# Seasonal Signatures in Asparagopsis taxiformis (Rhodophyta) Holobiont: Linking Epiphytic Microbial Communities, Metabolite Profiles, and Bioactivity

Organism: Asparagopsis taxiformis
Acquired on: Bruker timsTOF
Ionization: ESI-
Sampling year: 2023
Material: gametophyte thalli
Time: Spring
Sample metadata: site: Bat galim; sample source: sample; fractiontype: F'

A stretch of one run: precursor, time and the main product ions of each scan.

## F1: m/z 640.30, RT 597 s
MAIN PEAKS, 10-100%: 283.26	284.27
OTHER PEAKS, 0-10%: 312.30	500.57

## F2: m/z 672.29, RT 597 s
MAIN PEAKS, 10-100%: 284.26	488.26	305.01	339.33	282.28	285.26	428.24	468.25	448.25	126.91	185.08

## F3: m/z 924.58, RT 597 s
MAIN PEAKS, 10-100%: 283.26	284.27
OTHER PEAKS, 0-10%: 126.91

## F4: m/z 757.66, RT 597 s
MAIN PEAKS, 10-100%: 283.27	284.27
OTHER PEAKS, 0-10%: 473.39	285.27	281.25

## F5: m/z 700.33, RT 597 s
MAIN PEAKS, 10-100%: 312.29	313.30	516.29	476.28	496.28
OTHER PEAKS, 0-10%: 641.57	456.27	305.00	642.58	457.28	477.27	540.28	517.29	497.28

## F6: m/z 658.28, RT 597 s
MAIN PEAKS, 10-100%: 312.29	126.90	284.26	284.26	285.27	313.30	576.27

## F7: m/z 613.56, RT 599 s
MAIN PEAKS, 10-100%: 283.27	284.27

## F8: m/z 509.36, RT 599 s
MAIN PEAKS, 10-100%: 364.18	150.06

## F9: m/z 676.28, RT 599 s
MAIN PEAKS, 10-100%: 126.90	617.48

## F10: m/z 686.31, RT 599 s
MAIN PEAKS, 10-100%: 312.29	313.30	641.58	516.29	476.28	496.29	497.29	283.27
OTHER PEAKS, 0-10%: 456.28

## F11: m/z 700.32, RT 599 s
MAIN PEAKS, 10-100%: 312.29	313.29	641.57	496.28	476.28	516.29
OTHER PEAKS, 0-10%: 456.27	305.01	642.58	517.30	314.29	497.28	540.28	477.28

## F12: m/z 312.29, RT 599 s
MAIN PEAKS, 10-100%: 126.91
